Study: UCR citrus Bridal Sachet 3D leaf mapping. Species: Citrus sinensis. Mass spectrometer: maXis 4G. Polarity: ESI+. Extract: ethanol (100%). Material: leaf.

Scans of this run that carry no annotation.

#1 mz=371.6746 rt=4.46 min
STRONG, 15-100%: m/z 371.6738
WEAK, 0-15%: m/z 164.0314 / 225.0894 / 242.7827 / 244.9458 / 247.9343 / 253.1013 / 255.2120 / 260.0554 / 266.1183 / 285.1416 / 288.0639 / 298.1241 / 298.1526 / 312.8456 / 313.6599 / 321.1290 / 323.9794 / 326.6581 / 329.6589 / 340.6547 / 342.9996 / 349.6589 / 350.1679 / 350.6673 / 351.9142 / 356.0641 / 362.6755

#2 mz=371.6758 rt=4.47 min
STRONG, 15-100%: m/z 136.0557 / 223.9251 / 278.0894 / 283.0578 / 285.1375 / 292.0185 / 343.0811 / 348.0477 / 371.6738
WEAK, 0-15%: m/z 126.0308 / 145.8938 / 153.0187 / 181.0035 / 263.0609 / 280.0575 / 281.1339 / 292.8934 / 297.0428 / 312.0954 / 313.0682 / 315.0802 / 325.1247 / 343.1385 / 343.9948 / 344.0735 / 358.1012

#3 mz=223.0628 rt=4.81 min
STRONG, 15-100%: m/z 223.0630
WEAK, 0-15%: m/z 143.0587 / 143.9874 / 144.9917 / 154.9402 / 158.0082 / 162.0116 / 167.0141 / 167.0608 / 177.0882 / 178.0346 / 184.8025 / 184.8464 / 187.0230 / 192.9457 / 194.9514 / 195.0286 / 200.9940 / 204.1765 / 209.0232 / 213.9231 / 215.0352 / 220.8554

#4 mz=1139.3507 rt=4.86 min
STRONG, 15-100%: m/z 395.1094 / 396.1133
WEAK, 0-15%: m/z 365.0633 / 767.2319 / 768.2397

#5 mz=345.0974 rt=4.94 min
STRONG, 15-100%: m/z 284.0680 / 343.1196 / 345.0999
WEAK, 0-15%: m/z 140.0688 / 149.0181 / 169.0149 / 197.0605 / 203.9277 / 234.9261 / 242.2534 / 258.9736 / 263.0755 / 263.9787 / 265.9148 / 269.0341 / 285.0724 / 297.1557 / 299.9762 / 307.0716 / 312.0663 / 313.0706 / 314.0571 / 328.0357 / 329.0671 / 330.0240 / 330.0816 / 332.0880 / 333.1142

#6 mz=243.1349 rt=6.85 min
STRONG, 15-100%: m/z 243.1356
WEAK, 0-15%: m/z 123.0439 / 123.0721 / 145.0960 / 166.9430 / 177.0134 / 177.9280 / 182.9503 / 183.0452 / 183.0758 / 187.9576 / 197.0630 / 200.0364 / 200.9590 / 209.0070 / 210.0307 / 218.9597 / 221.0294 / 222.0007 / 223.0664 / 227.1612 / 230.9517 / 240.0214 / 241.0989

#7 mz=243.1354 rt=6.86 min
STRONG, 15-100%: m/z 243.1365
WEAK, 0-15%: m/z 97.9939 / 108.0989 / 124.9856 / 159.9732 / 187.0040 / 189.9763 / 192.0190 / 200.9705 / 203.1359 / 216.8183 / 223.1300 / 232.0519 / 239.9948

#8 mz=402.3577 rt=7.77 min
STRONG, 15-100%: m/z 283.2627 / 402.3588
WEAK, 0-15%: m/z 125.0284 / 139.1106 / 149.0164 / 201.9411 / 237.8915 / 266.1760 / 284.2651 / 327.8700 / 363.8687 / 376.9807 / 377.9369

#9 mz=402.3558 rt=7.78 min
STRONG, 15-100%: m/z 283.2629 / 402.3568
WEAK, 0-15%: m/z 93.0716 / 284.2666 / 285.2618 / 288.3376 / 296.0514 / 298.9871 / 299.1505 / 331.8559 / 334.8895 / 337.3750 / 337.8989 / 346.2318 / 348.8626 / 356.9573 / 363.1272 / 373.9613 / 376.0506 / 380.0347 / 381.0318 / 388.2000 / 390.3718 / 397.9717

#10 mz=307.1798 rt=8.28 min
STRONG, 15-100%: m/z 161.1293 / 307.1760
WEAK, 0-15%: m/z 105.0667 / 138.0073 / 147.0518 / 227.0843 / 238.8601 / 251.1222 / 261.0995

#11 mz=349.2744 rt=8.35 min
STRONG, 15-100%: m/z 293.2104 / 349.2764
WEAK, 0-15%: m/z 123.1231 / 137.1351 / 158.9270 / 175.1184 / 179.1352 / 201.0371 / 241.0702 / 347.2372

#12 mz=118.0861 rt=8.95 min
STRONG, 15-100%: m/z 96.5305 / 118.0854
WEAK, 0-15%: m/z 102.9445

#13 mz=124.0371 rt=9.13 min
STRONG, 15-100%: m/z 84.9606 / 96.9954 / 113.9609 / 115.9324 / 124.0386

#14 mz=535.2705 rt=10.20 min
STRONG, 15-100%: m/z 535.2714
WEAK, 0-15%: m/z 132.9942 / 222.9288 / 388.1799 / 389.1790 / 390.1625 / 403.1404 / 403.1917 / 404.1740 / 404.2078 / 405.2078 / 418.2103 / 419.2185 / 420.2202 / 421.2357 / 433.2094 / 433.2531 / 434.2449 / 435.2658 / 436.2598 / 447.2122 / 447.2638 / 448.2269 / 458.2110 / 461.2381 / 494.0429 / 507.2650 / 533.3218

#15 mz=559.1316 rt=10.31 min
STRONG, 15-100%: m/z 559.1298
WEAK, 0-15%: m/z 201.1646 / 208.0282 / 220.9563 / 300.0554 / 308.9009 / 355.0696 / 356.0718 / 430.8526 / 448.8771 / 449.8875

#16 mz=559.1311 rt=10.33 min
STRONG, 15-100%: m/z 559.1320
WEAK, 0-15%: m/z 166.9456 / 223.0652 / 224.0709 / 225.0305 / 225.0560 / 226.0380 / 289.9114 / 299.0527 / 300.0591 / 301.2174 / 315.1047 / 344.9287 / 357.0626 / 371.0992 / 374.1123 / 384.0245 / 388.9100 / 418.8041 / 432.9059 / 443.2459 / 445.9788 / 486.0121 / 519.3580 / 525.1102 / 527.9035 / 538.0039 / 557.0106

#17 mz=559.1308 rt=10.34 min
STRONG, 15-100%: m/z 559.1335
WEAK, 0-15%: m/z 224.0561 / 250.9729 / 277.0576 / 298.9873 / 299.0593 / 300.8824 / 302.0629 / 305.9810 / 341.9060 / 357.0616 / 358.0236 / 373.0888 / 373.1292 / 381.8767 / 392.8733 / 394.8810 / 403.2291 / 431.0745 / 460.9576 / 469.8140 / 476.9050 / 497.0052 / 515.3298 / 551.6304 / 552.9757 / 554.0897 / 557.0295

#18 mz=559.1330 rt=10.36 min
STRONG, 15-100%: m/z 545.2004 / 559.1339
WEAK, 0-15%: m/z 217.0039 / 232.0714 / 242.8622 / 300.0589 / 301.1723 / 312.9942 / 513.7570 / 546.3261

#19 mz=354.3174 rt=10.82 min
STRONG, 15-100%: m/z 331.3011 / 332.3029 / 354.3177
WEAK, 0-15%: m/z 77.0079 / 91.0350 / 103.0586 / 115.9540 / 117.0730 / 149.0997 / 169.0572 / 184.9824 / 215.9939 / 224.0051 / 253.1209 / 253.2862 / 262.2320 / 287.9469 / 290.8990 / 295.2638 / 311.2750 / 313.2997 / 319.2241 / 328.6850 / 331.2438 / 331.6913 / 331.8000 / 349.3207 / 350.2788

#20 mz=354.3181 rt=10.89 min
STRONG, 15-100%: m/z 313.2939 / 331.3027 / 332.3033 / 354.3166
WEAK, 0-15%: m/z 85.1016 / 95.0144 / 127.0915 / 131.0895 / 153.1076 / 184.9137 / 187.0675 / 215.1841 / 235.0611 / 235.9164 / 237.9906 / 247.2100 / 259.8673 / 286.8232 / 295.1576 / 297.9370 / 311.2740 / 326.1186 / 331.8845 / 334.3256 / 336.8765 / 337.1076 / 347.1777 / 349.2507

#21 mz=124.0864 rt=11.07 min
STRONG, 15-100%: m/z 124.0879
WEAK, 0-15%: m/z 123.0912 / 124.0405

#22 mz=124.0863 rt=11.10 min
STRONG, 15-100%: m/z 124.0847
WEAK, 0-15%: m/z 83.0399

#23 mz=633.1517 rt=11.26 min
STRONG, 15-100%: m/z 633.1477
WEAK, 0-15%: m/z 167.0525 / 207.1043 / 223.0613 / 225.0405 / 240.9371 / 266.9959 / 267.0125 / 283.0234 / 295.1429 / 303.8315 / 321.8801 / 340.8613 / 341.1362 / 356.0817 / 357.0681 / 361.0197 / 371.1121 / 372.1011 / 373.0902 / 374.0902 / 441.8291 / 448.1202 / 449.1142 / 510.7222 / 592.8173 / 611.4536 / 623.5073

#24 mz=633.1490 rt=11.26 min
STRONG, 15-100%: m/z 633.1486
WEAK, 0-15%: m/z 210.0170 / 223.0577 / 224.0621 / 225.0366 / 225.0705 / 265.0252 / 266.9855 / 268.9822 / 282.0545 / 283.0281 / 284.0484 / 297.0856 / 299.0555 / 314.9625 / 357.0668 / 358.4425 / 361.0149 / 371.0958 / 372.0996 / 372.1281 / 373.0941 / 374.1029 / 431.1081 / 463.1203 / 470.8776 / 627.0553 / 630.1904

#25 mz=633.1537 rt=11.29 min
STRONG, 15-100%: m/z 633.1510
WEAK, 0-15%: m/z 140.0692 / 223.0629 / 225.0414 / 283.1095 / 285.0030 / 297.0844 / 301.0569 / 355.0756 / 357.0668 / 371.0960 / 372.0940 / 374.7150 / 438.7508 / 438.7859 / 447.1341 / 485.7231 / 500.6982 / 511.3565 / 531.9063 / 548.4968 / 563.9586 / 569.0708 / 577.0630 / 584.9172 / 604.8000 / 615.5242 / 624.0087

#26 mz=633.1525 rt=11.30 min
STRONG, 15-100%: m/z 633.1495
WEAK, 0-15%: m/z 161.0433 / 189.0804 / 204.9184 / 223.0587 / 229.0217 / 265.1440 / 286.0046 / 298.0870 / 305.0847 / 305.1276 / 309.1270 / 327.1367 / 348.9560 / 356.0867 / 371.1111 / 372.0977 / 373.0976 / 376.0990 / 431.1225 / 462.9191 / 466.1777 / 483.7128 / 515.8656 / 516.8596 / 565.9980 / 620.7440 / 627.3127

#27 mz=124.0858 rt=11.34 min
STRONG, 15-100%: m/z 123.0925 / 123.9605 / 124.0859
WEAK, 0-15%: m/z 124.0241

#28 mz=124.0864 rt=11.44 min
STRONG, 15-100%: m/z 124.0872
WEAK, 0-15%: m/z 123.0915 / 123.9667 / 124.0288

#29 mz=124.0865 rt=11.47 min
STRONG, 15-100%: m/z 83.0599 / 124.0846
WEAK, 0-15%: m/z 115.9615

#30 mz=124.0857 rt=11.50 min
STRONG, 15-100%: m/z 124.0853
WEAK, 0-15%: m/z 121.9709

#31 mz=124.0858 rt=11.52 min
STRONG, 15-100%: m/z 123.0918 / 124.0863
WEAK, 0-15%: m/z 124.0359

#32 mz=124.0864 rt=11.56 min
STRONG, 15-100%: m/z 124.0848
WEAK, 0-15%: m/z 100.9477

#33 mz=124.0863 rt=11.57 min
STRONG, 15-100%: m/z 124.0330 / 124.0866
WEAK, 0-15%: m/z 123.0596

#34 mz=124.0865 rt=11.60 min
STRONG, 15-100%: m/z 124.0370 / 124.0860
WEAK, 0-15%: m/z 123.0734 / 123.9626

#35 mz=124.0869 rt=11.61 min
STRONG, 15-100%: m/z 124.0858
WEAK, 0-15%: m/z 115.9567

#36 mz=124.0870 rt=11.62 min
STRONG, 15-100%: m/z 124.0867
WEAK, 0-15%: m/z 123.0946 / 123.9657 / 124.0351

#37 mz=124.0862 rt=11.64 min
STRONG, 15-100%: m/z 124.0856
WEAK, 0-15%: m/z 83.0613

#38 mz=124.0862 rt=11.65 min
STRONG, 15-100%: m/z 124.0864
WEAK, 0-15%: m/z 101.9450

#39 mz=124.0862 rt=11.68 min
STRONG, 15-100%: m/z 124.0853
WEAK, 0-15%: m/z 123.0396 / 123.0874 / 123.9644 / 124.0373

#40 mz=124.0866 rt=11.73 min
STRONG, 15-100%: m/z 124.0871
WEAK, 0-15%: m/z 83.0612

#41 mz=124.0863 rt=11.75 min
STRONG, 15-100%: m/z 124.0847
WEAK, 0-15%: m/z 83.0769

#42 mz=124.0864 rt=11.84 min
STRONG, 15-100%: m/z 124.0336 / 124.0861
WEAK, 0-15%: m/z 123.0900 / 123.9615

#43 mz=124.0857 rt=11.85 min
STRONG, 15-100%: m/z 124.0877
WEAK, 0-15%: m/z 107.0647

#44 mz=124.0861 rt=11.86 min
STRONG, 15-100%: m/z 124.0848
WEAK, 0-15%: m/z 84.0446

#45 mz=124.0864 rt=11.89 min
STRONG, 15-100%: m/z 124.0863
WEAK, 0-15%: m/z 115.9590

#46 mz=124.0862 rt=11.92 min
STRONG, 15-100%: m/z 124.0866
WEAK, 0-15%: m/z 83.0620

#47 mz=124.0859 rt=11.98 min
STRONG, 15-100%: m/z 124.0854
WEAK, 0-15%: m/z 107.0540

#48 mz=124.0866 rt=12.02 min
STRONG, 15-100%: m/z 124.0382 / 124.0852
WEAK, 0-15%: m/z 123.0537 / 123.0888 / 123.9644

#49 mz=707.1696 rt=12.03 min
STRONG, 15-100%: m/z 707.1683
WEAK, 0-15%: m/z 179.9080 / 228.0219 / 237.1129 / 267.1172 / 279.1954 / 282.0485 / 283.0500 / 299.0579 / 300.0566 / 301.0650 / 335.8860 / 359.0351 / 360.0300 / 370.2638 / 371.1048 / 372.1216 / 373.0913 / 376.8079 / 445.1448 / 447.1174 / 477.8042 / 536.9973 / 564.0148 / 641.6744 / 690.0203 / 704.5240 / 705.4740

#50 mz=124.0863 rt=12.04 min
STRONG, 15-100%: m/z 124.0860
WEAK, 0-15%: m/z 115.9661

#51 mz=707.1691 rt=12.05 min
STRONG, 15-100%: m/z 707.1683
WEAK, 0-15%: m/z 150.0367 / 184.8887 / 227.0374 / 235.9607 / 284.0321 / 284.7783 / 284.8044 / 286.0080 / 300.0643 / 355.0595 / 356.0662 / 362.0267 / 373.0782 / 405.8774 / 431.0899 / 536.7619 / 554.8331 / 623.3058 / 638.4394 / 650.7282 / 652.1949 / 662.7947 / 702.7975 / 703.2520 / 703.4867 / 705.1854 / 705.5357
